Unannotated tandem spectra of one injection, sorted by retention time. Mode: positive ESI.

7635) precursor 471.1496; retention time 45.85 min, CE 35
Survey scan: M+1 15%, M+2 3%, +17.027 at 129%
223.1396 100; 427.2877 50; 453.2335 37; 205.0974 25; 404.0705 16;
355.2127 16; 454.3251 13; 347.1863 13; 389.3022 13; 417.2619 13

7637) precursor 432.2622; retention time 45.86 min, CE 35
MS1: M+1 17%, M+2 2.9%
396.9580 100; 414.1850 3; 404.3640 3; 354.9924 2

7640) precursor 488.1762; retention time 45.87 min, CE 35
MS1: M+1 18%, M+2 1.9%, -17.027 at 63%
470.1391 100; 306.9446 81; 470.8515 60; 289.0135 30; 162.9702 21;
279.2256 7; 191.9287 7; 235.0988 6; 421.7769 6; 356.0551 5

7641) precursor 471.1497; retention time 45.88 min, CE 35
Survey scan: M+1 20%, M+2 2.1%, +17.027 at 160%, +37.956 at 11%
223.1710 100; 427.3857 66; 452.2858 41; 453.2842 32; 309.1620 28;
165.0390 24; 407.3071 19; 137.0783 15; 180.9467 14; 355.3369 14

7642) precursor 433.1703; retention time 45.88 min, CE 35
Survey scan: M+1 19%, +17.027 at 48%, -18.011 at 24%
271.0535 100; 397.0641 20; 398.0223 9; 139.0739 8; 184.9799 5;
415.2348 4; 173.0222 3; 157.0537 2; 277.0831 2; 167.0277 2

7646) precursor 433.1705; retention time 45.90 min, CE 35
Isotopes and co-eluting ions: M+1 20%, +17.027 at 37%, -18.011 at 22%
271.0793 100; 398.0937 11; 396.9796 10; 138.9947 8; 184.8897 5;
415.0770 4; 276.9184 3; 173.0685 3; 157.1621 3; 167.0121 2

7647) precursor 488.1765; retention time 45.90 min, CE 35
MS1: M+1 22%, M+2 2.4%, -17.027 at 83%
306.9545 100; 470.7821 86; 470.0829 78; 288.9713 32; 162.9181 13;
306.3068 11; 288.3021 9; 335.0848 8; 442.0949 8; 187.1473 4

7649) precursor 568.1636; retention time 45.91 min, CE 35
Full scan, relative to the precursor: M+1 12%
271.9981 100; 436.1066 83; 273.0956 74; 271.0690 72; 274.1688 47;
435.0699 35; 434.1349 34; 433.2893 12; 406.1788 6; 405.2750 4

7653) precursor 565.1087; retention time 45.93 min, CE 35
271.0402 100; 433.0527 39; 403.2131 3

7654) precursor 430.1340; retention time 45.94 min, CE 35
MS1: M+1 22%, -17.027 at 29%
413.0749 100; 267.2639 72; 403.3065 55; 341.0068 22; 257.3092 21

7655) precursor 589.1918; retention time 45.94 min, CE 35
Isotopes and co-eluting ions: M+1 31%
559.2252 100; 323.0443 52; 541.2272 35; 311.1825 28; 523.1484 18;
335.2466 17; 571.2844 16; 340.9921 15; 505.3450 12; 419.2450 10

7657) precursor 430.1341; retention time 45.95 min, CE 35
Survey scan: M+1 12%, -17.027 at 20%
271.3259 100; 344.1519 77; 342.2221 55; 352.8862 41; 318.7213 39;
386.9409 35; 281.1392 32; 291.3167 26; 203.8481 25; 415.2721 25

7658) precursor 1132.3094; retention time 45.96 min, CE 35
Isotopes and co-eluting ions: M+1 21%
872.1711 100; 968.4501 78; 580.3335 65; 631.3939 65; 1114.2394 47;
908.5768 27; 918.8690 27; 1012.4006 23; 603.4341 19

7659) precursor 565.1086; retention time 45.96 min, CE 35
271.0878 100; 433.0995 42; 403.1611 4

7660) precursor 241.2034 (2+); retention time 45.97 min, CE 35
342.3124 100; 123.0981 15; 343.3358 5; 140.1526 3; 81.0105 3;
464.4655 3

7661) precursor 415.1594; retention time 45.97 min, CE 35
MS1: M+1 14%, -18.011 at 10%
397.2546 100; 379.1499 24; 385.2875 19; 245.1608 11; 149.1846 10;
327.1800 9; 311.2129 9; 367.1404 8; 243.2375 8; 349.4073 8

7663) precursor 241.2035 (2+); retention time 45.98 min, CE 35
342.2202 100; 122.9918 15; 343.3304 5; 81.0202 3; 140.1342 3;
464.4153 3

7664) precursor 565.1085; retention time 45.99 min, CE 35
271.0443 100; 433.0627 42; 403.1890 3

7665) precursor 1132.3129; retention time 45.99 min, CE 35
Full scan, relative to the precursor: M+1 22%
735.4530 100; 938.5389 67; 1114.2866 52; 956.5774 50; 1033.2194 37;
580.1876 27

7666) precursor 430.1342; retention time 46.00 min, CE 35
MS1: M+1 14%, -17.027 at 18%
416.2928 100; 415.4151 90; 191.0279 69; 402.3354 59; 314.6584 55;
180.9648 45; 167.1494 41; 412.3466 30

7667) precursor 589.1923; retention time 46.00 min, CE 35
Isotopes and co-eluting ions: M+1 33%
559.0893 100; 323.1877 69; 523.2119 28; 571.3887 24; 311.1283 23;
505.1934 16; 541.1143 15; 335.2231 13; 401.3508 13; 545.4055 11

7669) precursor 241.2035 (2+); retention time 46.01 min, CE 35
342.2848 100; 123.0974 17; 343.3216 4; 80.9067 3; 140.0628 3;
464.3911 3

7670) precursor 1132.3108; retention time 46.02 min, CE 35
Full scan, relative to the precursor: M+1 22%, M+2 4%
968.0686 100; 491.3850 60; 1104.6924 32; 1114.7439 18

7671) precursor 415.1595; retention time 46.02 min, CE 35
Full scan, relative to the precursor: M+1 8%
397.2097 100; 349.1558 19; 379.2333 15; 275.1885 15; 139.0664 14;
166.9840 12; 257.1521 12; 337.1749 10; 329.2556 9; 289.1053 9

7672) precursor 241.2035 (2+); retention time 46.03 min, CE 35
342.2594 100; 343.3772 18; 123.0497 17; 140.0446 4; 80.9897 4

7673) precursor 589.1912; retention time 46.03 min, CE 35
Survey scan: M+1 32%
559.2376 100; 323.1375 87; 541.1721 59; 311.2073 42; 523.2443 39;
571.2900 36; 335.1193 19; 229.1342 14; 501.3091 14; 504.9395 13

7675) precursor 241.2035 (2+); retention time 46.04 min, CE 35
342.2512 100; 343.2749 19; 123.0548 17; 80.9100 4; 140.0579 4;
464.4034 2

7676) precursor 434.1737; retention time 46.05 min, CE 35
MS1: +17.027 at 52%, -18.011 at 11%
272.0391 100; 271.0778 42; 416.3465 2

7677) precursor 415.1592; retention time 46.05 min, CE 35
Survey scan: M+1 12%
397.2979 100; 385.1495 30; 349.0558 22; 166.9623 18; 369.1776 15;
139.1248 13; 187.2060 12; 406.6743 11; 149.1494 11; 379.7421 10

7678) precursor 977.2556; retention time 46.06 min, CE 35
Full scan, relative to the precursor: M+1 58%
866.1627 100; 933.5093 76; 441.6724 57; 711.1224 47

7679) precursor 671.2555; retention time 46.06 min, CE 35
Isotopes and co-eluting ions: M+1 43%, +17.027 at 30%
495.3652 100; 653.2626 63; 509.0981 49; 606.1325 35; 606.9380 33;
627.1865 22; 491.2425 21; 635.6782 17; 451.0427 16; 285.2887 16

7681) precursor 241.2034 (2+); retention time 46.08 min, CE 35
342.2471 100; 343.3123 21; 123.0494 18; 80.9533 4; 140.1424 3

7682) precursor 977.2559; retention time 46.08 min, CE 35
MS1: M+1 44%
484.6571 100; 958.7673 84; 809.3008 54; 778.1741 50; 760.3383 47

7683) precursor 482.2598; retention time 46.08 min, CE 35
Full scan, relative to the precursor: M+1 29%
342.3472 100; 343.4031 46; 464.1339 27; 422.2214 26; 140.0748 24;
313.1179 20; 380.0721 15; 465.1211 15; 244.9805 15; 451.1949 14

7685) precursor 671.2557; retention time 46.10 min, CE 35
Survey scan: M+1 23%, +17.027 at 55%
653.3651 100; 495.2560 48; 646.7957 37; 509.6567 36; 639.8962 35;
457.4987 25; 423.3790 21; 309.2314 20; 449.9493 17; 528.3074 16

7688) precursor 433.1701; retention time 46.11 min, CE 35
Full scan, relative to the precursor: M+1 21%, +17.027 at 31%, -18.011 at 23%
271.0594 100; 415.2744 3

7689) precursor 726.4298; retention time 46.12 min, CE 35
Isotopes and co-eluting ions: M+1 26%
673.0975 100; 301.0954 15; 631.0271 13; 302.2142 12; 366.9525 11;
278.9551 11; 235.1226 10; 322.9653 9; 411.0903 6; 640.1802 3

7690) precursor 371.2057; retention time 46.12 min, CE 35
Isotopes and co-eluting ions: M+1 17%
353.0829 100; 166.9582 30; 344.2290 25; 321.1052 25; 362.6875 25;
301.1819 22; 340.4080 18; 233.0465 18; 309.0823 15; 243.1437 14

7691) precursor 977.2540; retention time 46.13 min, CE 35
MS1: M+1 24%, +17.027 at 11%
934.8697 100; 313.3475 55; 815.3839 29; 620.4188 24; 862.7700 21

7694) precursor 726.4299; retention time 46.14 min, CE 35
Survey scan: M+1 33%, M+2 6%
673.0968 100; 301.1155 17; 302.1208 14; 367.0702 13; 235.0551 11;
278.9842 11; 631.0600 10; 322.9403 10; 411.0527 6; 640.1806 4

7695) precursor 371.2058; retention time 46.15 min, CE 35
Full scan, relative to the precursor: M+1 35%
353.2736 100; 191.0442 37; 340.7800 33; 208.8002 29; 176.8463 22;
249.2736 22; 324.9899 21; 329.9723 17; 335.1137 16; 352.2709 12

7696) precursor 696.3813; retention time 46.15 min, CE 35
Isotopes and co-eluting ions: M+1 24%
642.9460 100; 678.2606 13; 235.0716 11; 278.8644 9; 323.0024 9;
248.9605 9; 615.0543 8; 293.1065 7; 601.0977 6; 381.0391 5

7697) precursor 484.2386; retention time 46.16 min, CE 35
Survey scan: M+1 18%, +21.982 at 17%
466.3255 100; 350.2740 18; 352.2297 16; 369.0574 15; 424.3754 14;
467.9824 14; 448.6590 12; 366.2040 11; 442.0371 9; 284.1713 9

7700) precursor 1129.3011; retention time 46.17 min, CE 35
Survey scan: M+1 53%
952.9769 100; 967.7017 75; 1111.4635 58; 953.8313 48

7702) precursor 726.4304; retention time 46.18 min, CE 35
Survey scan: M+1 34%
673.1030 100; 301.0938 20; 302.1063 16; 367.0724 12; 631.2051 11;
235.0476 11; 322.9343 10; 279.0236 9; 411.1524 5; 640.1425 4

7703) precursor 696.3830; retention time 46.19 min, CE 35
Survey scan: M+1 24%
642.9600 100; 235.0786 13; 279.0487 9; 678.3465 8; 249.0385 8;
323.0589 6; 336.9724 6; 293.0566 6; 335.0842 6; 381.0910 6

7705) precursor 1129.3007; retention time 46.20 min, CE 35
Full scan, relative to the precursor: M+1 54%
735.3074 100

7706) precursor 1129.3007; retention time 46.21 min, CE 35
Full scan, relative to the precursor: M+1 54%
1113.4570 100; 511.4914 79; 791.6630 71; 695.9822 68; 1075.6578 66;
953.6099 61; 834.0533 46; 974.3677 44; 1093.4167 43; 663.2106 36

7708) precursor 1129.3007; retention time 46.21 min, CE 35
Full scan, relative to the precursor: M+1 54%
631.1817 100; 599.2599 79; 955.6534 30; 958.8013 27; 968.0555 25;
554.9226 23; 623.2006 15; 788.4484 11

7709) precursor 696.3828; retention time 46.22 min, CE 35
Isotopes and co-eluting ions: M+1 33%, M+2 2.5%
642.9618 100; 235.0012 13; 278.9322 10; 678.2634 9; 322.9738 9;
293.1267 8; 249.0344 7; 615.0276 6; 337.0994 5; 601.0611 5

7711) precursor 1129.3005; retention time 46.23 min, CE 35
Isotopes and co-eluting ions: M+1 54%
967.3643 100; 1067.0885 55

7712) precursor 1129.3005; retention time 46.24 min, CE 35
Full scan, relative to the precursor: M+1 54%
953.2140 100; 1111.5646 57; 998.1179 46; 1093.5845 43; 967.1002 41;
1112.3138 40; 823.1731 29; 576.2456 27; 882.4075 22; 594.0612 19

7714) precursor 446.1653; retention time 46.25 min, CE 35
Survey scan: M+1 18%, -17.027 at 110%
429.1189 100; 205.0047 74; 393.0848 62; 410.9180 49; 181.0470 30;
428.3285 27; 247.0722 22; 223.1256 22; 289.2047 18; 392.4796 15

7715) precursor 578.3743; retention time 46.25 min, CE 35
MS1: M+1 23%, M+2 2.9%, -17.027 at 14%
561.2042 100; 309.1685 4; 353.1321 3; 265.1401 3; 177.0487 3;
473.2785 3; 221.0236 3; 517.1207 2; 397.0717 2

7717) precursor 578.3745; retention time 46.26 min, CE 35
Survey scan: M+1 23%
561.1601 100; 309.0777 4; 517.2595 3; 473.1663 3; 265.1420 3;
353.2048 3; 177.0251 3; 221.0801 3

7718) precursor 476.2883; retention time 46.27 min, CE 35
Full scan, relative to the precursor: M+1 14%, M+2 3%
440.9760 100; 234.9425 7; 278.9874 4; 190.9981 3; 322.9171 3;
399.0273 3; 147.0657 3; 223.0367 2

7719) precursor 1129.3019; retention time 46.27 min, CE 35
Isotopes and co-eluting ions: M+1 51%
1097.3455 100; 953.3627 83; 1069.4124 64; 903.5553 58; 617.0906 32;
754.3293 30; 932.0625 25; 699.1405 25; 1112.2485 23; 688.5248 23

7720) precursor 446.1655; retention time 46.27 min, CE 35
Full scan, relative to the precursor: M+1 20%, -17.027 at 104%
428.8225 100; 205.0499 65; 393.1809 65; 410.7832 34; 173.0047 26;
181.1081 19; 247.1872 18; 222.9724 15; 289.0854 14; 375.0645 9

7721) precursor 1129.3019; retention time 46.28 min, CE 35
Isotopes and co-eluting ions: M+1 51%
631.3431 100; 599.1877 89; 954.5181 34; 1069.5599 33; 620.2235 33;
969.4833 31; 428.1616 23; 932.5858 22; 1113.7832 19; 780.8588 17

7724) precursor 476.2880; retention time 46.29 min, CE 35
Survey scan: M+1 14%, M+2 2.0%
440.9688 100; 234.9543 7; 279.0106 4; 398.9854 3; 322.8856 3;
146.9504 3; 190.9819 3; 223.0106 2

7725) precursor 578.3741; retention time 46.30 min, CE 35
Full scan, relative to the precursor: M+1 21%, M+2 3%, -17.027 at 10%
561.1473 100; 265.1146 3; 517.1979 3; 473.2736 3; 353.2245 3;
309.2412 3; 177.0426 3; 397.1939 2

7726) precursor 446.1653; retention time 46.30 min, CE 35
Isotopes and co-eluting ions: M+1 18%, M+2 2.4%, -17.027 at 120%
393.0142 100; 429.0910 92; 205.0364 72; 247.1431 40; 410.8885 33;
223.0814 33; 428.4016 32; 181.1271 22; 173.0374 18; 289.1308 17

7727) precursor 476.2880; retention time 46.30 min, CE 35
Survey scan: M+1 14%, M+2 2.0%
442.0740 100; 441.4398 15; 234.9570 4; 236.0839 4; 399.9630 3;
279.1082 3; 280.0575 3; 324.1436 3; 190.9664 3; 323.1713 2

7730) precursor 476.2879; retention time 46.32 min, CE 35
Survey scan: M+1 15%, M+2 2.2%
440.9851 100; 235.0605 7; 278.8997 4; 191.0210 3; 398.9031 3;
146.9731 3; 323.1550 3

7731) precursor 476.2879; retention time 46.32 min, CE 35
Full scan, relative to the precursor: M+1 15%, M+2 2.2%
442.2069 100; 236.0792 7; 234.9422 6; 324.0421 5; 400.1607 3;
191.1095 3; 279.8955 3; 146.9485 3; 323.0077 2; 192.0484 2

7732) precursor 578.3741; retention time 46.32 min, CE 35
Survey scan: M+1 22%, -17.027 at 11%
561.2231 100; 562.1973 16; 309.0883 3; 265.0215 3; 353.1679 2;
517.2385 2; 177.0292 2; 473.2411 2

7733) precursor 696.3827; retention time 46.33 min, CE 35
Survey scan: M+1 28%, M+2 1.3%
642.9430 100; 235.0100 9; 678.2858 8; 278.9065 7; 367.0499 6;
322.9464 6; 249.0075 5; 644.0593 5; 337.0024 5; 292.9885 5

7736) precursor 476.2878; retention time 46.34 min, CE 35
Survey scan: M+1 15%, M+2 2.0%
442.0890 100; 441.4403 15; 235.0255 4; 236.0721 4; 324.0732 3;
279.9407 3; 190.9180 3; 147.0245 3; 192.1124 2; 400.1852 2

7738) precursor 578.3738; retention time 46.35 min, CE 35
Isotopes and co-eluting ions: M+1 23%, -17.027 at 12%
561.1575 100; 562.2457 16; 353.1103 3; 309.0823 3; 517.2881 3;
265.0484 2

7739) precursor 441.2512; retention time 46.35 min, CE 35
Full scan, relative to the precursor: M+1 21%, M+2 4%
397.3083 100; 146.9801 96; 191.0504 78; 235.0940 49; 278.9280 36;
423.2240 24; 178.9270 15; 189.0613 12; 223.1317 12; 233.1263 11

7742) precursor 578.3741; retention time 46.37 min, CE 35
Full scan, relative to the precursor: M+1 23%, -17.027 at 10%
561.1719 100; 562.1692 28; 309.0577 4; 353.1088 3; 473.1937 3;
177.0291 3; 221.0501 2; 264.9592 2; 517.1960 2

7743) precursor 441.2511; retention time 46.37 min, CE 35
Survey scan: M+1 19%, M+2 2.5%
397.3000 100; 147.0782 76; 191.0646 63; 235.0054 58; 278.8436 32;
322.7867 16; 423.4157 16; 189.1245 15; 179.0266 13; 355.2353 13

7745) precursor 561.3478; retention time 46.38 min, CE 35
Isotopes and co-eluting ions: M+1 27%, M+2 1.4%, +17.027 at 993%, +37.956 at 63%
517.2409 100; 473.2139 83; 177.0746 79; 265.0887 73; 309.2278 61;
221.0325 60; 353.0182 56; 543.1575 37; 397.0359 33; 278.8141 28

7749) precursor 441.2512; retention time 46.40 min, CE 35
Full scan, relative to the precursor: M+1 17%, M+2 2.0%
147.0282 100; 190.9453 64; 235.0256 55; 397.3118 33; 279.0201 22;
178.9803 13; 189.1463 13; 323.0722 12; 145.1105 11; 266.8372 11

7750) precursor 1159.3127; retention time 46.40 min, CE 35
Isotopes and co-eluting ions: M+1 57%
1114.3345 100; 647.4365 68; 868.3146 68

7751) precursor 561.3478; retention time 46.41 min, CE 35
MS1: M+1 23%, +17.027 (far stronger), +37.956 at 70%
517.1844 100; 309.1934 77; 177.1685 76; 221.0587 74; 353.1672 69;
473.2394 67; 265.1526 66; 397.1653 49; 543.0933 36; 322.9310 31

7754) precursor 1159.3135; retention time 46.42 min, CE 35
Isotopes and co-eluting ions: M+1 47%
1030.0077 100; 1127.3533 58; 982.2819 41; 997.2413 29; 506.2184 24;
1084.5828 22

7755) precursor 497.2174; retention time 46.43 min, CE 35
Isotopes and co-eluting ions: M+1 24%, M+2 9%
361.2434 100; 479.3833 32; 478.7296 9; 460.8651 6; 420.9370 4;
453.4381 4; 256.2289 4; 448.3942 3; 231.2572 3; 234.9940 3

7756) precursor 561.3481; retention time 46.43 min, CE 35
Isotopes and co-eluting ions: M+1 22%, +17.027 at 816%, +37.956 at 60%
309.0739 100; 517.1301 100; 473.2143 97; 176.9745 95; 264.9772 83;
353.1404 66; 221.1559 65; 397.0955 55; 543.0356 51; 341.1687 41

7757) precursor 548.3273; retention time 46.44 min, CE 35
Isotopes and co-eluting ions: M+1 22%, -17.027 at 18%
531.1857 100; 235.0042 17; 323.0421 16; 485.0155 16; 278.9280 12;
367.0819 10; 190.9903 9; 411.0521 7; 429.1585 5; 339.0158 3

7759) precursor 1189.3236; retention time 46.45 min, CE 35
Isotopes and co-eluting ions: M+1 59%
861.7437 100

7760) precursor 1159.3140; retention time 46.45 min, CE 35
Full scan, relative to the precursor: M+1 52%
676.1195 100; 1115.4839 73

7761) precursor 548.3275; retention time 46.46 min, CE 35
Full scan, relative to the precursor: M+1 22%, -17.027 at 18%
531.1333 100; 322.9768 14; 235.1348 14; 484.9763 13; 279.1619 13;
367.0273 12; 191.0071 9; 410.9481 5; 429.2091 4; 309.0363 3

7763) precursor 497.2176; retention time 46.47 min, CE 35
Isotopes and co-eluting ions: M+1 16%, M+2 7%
361.2373 100; 479.2030 53; 391.1643 6; 451.2941 4; 453.4334 4;
461.4036 2; 320.1736 2; 435.1234 2

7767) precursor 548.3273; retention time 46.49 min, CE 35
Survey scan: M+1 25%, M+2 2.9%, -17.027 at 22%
531.1513 100; 322.9842 15; 484.9127 14; 234.9704 14; 279.0804 12;
367.1411 10; 190.8664 10; 410.9939 7; 429.2672 3; 339.1015 2

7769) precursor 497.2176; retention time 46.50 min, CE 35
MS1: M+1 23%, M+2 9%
361.2276 100; 479.2906 33; 415.7313 7; 355.1130 6; 452.9306 3;
289.3583 3; 280.3449 3; 411.4773 3; 437.3249 2

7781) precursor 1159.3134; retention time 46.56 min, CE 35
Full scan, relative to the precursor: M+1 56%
1142.1135 100; 728.3731 96; 912.1925 92; 998.6128 78; 826.2937 65;
1040.4575 61; 997.6086 56; 648.2610 51; 581.0328 45; 649.8129 30

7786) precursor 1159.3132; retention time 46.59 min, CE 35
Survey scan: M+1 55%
998.4487 100; 1009.3562 46; 1069.9857 46; 1124.4053 42; 980.1833 25;
982.7823 20; 1098.3594 19; 1116.4077 11; 716.5387 11; 647.2123 10

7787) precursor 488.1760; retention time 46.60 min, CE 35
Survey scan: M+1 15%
470.2437 100; 359.1439 33; 339.3747 16; 460.2139 16; 307.1796 11;
428.1654 10; 456.1689 9; 452.1734 6; 210.9777 6; 391.1700 5

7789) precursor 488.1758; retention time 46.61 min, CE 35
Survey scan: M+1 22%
359.1727 100; 470.2785 94; 452.3893 45; 307.0449 25; 339.0124 16;
457.3022 16; 416.3511 14; 349.2100 12; 163.0931 11; 354.0699 11

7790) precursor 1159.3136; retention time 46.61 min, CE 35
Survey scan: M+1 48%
966.2284 100; 984.5631 100; 851.6281 66; 1142.6614 65; 717.0837 59;
876.9772 58; 998.3984 48; 742.2832 33; 1100.0386 33; 1026.4446 31

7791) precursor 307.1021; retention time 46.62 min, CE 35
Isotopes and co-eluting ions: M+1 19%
289.0194 100; 292.1754 53; 205.1030 25; 247.1098 11; 265.2093 11;
163.0103 10; 277.2282 8; 201.0460 7; 274.8927 7; 271.2030 6

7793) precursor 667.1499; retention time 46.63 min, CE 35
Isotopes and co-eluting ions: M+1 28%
287.0374 100; 535.0657 68

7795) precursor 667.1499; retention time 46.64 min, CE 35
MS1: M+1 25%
287.0561 100; 535.0385 71

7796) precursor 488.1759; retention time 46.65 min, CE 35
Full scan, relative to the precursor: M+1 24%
470.2535 100; 359.0149 69; 307.1385 43; 444.3997 38; 339.2831 25;
325.3534 25; 416.1859 23; 471.2685 23; 335.1720 18; 461.1761 16

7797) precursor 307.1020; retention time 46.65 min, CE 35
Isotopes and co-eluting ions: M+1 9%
288.9936 100; 292.0722 47; 205.0549 37; 279.2094 18; 247.0695 17;
261.1971 14; 290.0332 13; 168.9635 11; 257.1581 9; 127.0518 9

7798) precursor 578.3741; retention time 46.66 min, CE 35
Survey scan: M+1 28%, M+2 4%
561.1542 100; 309.1244 5; 473.2350 4; 517.2542 3; 177.0015 3;
265.0383 3; 455.0433 2; 353.0853 2; 397.2211 2

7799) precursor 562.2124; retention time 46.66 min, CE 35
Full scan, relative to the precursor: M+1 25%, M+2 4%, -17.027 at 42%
338.8144 100; 320.8184 71; 544.3040 17; 284.8810 10; 320.0798 7;
404.9995 7; 382.2228 7; 543.0786 6; 545.0544 5; 302.8241 5

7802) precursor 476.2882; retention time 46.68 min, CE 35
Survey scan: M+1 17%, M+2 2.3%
440.9870 100; 234.9985 7; 322.9251 4; 191.0900 3; 278.9451 3;
398.9775 3; 147.0748 3

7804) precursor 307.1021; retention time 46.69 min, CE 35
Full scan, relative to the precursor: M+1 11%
289.1920 100; 204.9915 44; 162.8196 18; 126.9625 12; 145.0082 9;
292.1101 8; 186.9408 7; 191.0879 3; 249.2201 3; 234.8305 3

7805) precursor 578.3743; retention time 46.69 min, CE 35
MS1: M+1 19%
561.1863 100; 454.9596 5; 220.9818 4; 473.3104 3; 353.0597 3;
397.1327 3; 265.0760 3; 309.2070 3; 177.1561 3; 517.1375 3

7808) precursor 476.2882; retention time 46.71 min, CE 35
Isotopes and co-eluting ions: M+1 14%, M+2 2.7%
441.0183 100; 235.0485 6; 398.9547 4; 322.8452 3; 279.1118 3;
190.9641 3; 147.0013 3

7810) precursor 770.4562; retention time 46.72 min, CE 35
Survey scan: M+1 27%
717.1819 100; 675.1022 15; 367.0609 14; 279.0056 13; 716.5451 11;
235.0188 11; 323.0962 10; 411.0301 9; 454.9133 6; 542.8687 3

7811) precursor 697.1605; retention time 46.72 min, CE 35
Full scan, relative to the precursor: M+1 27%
317.0840 100; 565.0236 37; 611.0476 10; 302.0522 6; 479.1297 4;
521.1981 4; 642.9894 2; 653.0763 2

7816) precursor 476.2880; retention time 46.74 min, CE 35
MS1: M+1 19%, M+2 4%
441.1465 100; 440.4950 23; 234.9946 8; 322.9700 5; 190.9431 4;
147.0438 4; 279.0310 4; 398.9662 4; 458.5039 3; 367.1829 3

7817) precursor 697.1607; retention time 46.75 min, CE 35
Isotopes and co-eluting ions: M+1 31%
317.1068 100; 565.0806 34; 611.0801 9; 302.0952 6; 479.1923 4;
521.2362 4

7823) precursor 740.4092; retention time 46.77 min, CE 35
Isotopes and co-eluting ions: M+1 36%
686.9832 100; 235.0887 12; 722.3387 12; 279.0003 10; 323.0632 8;
249.0386 8; 366.8937 8; 686.1174 7; 293.0114 7; 644.9552 7

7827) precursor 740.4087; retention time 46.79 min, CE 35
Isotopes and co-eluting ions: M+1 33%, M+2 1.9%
687.0594 100; 686.3900 27; 235.0157 15; 278.9248 12; 722.4418 11;
322.9830 9; 337.0366 9; 366.9582 8; 644.9371 8; 248.9856 8

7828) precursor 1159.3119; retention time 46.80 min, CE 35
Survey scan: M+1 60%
1070.8473 100; 451.4001 75; 394.3931 38; 670.3032 35; 1111.5067 33;
915.0389 33; 997.4631 22; 845.1801 20

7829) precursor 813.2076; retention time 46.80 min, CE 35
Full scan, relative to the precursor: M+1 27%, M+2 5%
519.0620 100; 681.1461 51; 271.1114 41; 549.1244 38; 651.1497 34;
795.3201 19; 301.1233 16; 433.1490 9; 637.5070 8; 663.1664 7

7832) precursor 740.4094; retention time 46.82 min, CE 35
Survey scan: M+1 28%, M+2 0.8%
687.0266 100; 686.3632 20; 235.0712 13; 722.3433 12; 279.0276 10;
367.0659 8; 293.1088 8; 336.9683 7; 645.0936 7; 249.0667 7

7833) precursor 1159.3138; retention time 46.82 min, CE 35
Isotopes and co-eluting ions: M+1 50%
784.6298 100; 951.0293 51; 1097.5878 27; 897.4912 27

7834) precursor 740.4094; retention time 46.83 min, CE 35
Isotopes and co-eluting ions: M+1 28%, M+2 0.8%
688.0032 100; 686.9803 68; 234.9670 13; 278.9526 12; 322.8337 11;
249.0310 10; 723.3765 10; 293.0130 7; 660.2913 7; 235.9856 6

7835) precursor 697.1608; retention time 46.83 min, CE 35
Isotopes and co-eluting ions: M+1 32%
317.1104 100; 565.1051 35; 318.1619 17; 611.0328 10; 566.2241 10;
302.1072 6; 479.0792 4; 521.1541 4; 612.1498 3; 653.1154 3

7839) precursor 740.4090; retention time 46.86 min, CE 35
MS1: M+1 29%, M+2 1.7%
688.1725 100; 687.5054 28; 723.3167 18; 234.9531 12; 278.9435 8;
280.0735 7; 249.1017 6; 660.0944 6; 367.0018 6; 645.9393 6

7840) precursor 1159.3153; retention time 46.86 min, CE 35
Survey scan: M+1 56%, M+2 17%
930.6670 100; 983.6720 64; 932.2635 64; 1097.0244 64; 466.3823 49;
757.2089 31

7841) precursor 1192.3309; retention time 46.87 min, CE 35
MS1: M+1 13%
1130.6753 100; 1146.0770 62; 1129.3867 62; 1159.6527 46

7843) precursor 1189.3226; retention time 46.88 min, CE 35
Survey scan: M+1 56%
958.1312 100

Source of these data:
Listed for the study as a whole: Petroselinum crispum, blank sample
Mass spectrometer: LTQ-FT (Thermo Fisher Scientific)
This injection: cultivar: Paramount; organism: Petroselinum crispum; tissue: shoot
Project: LC-MS analysis of parsley
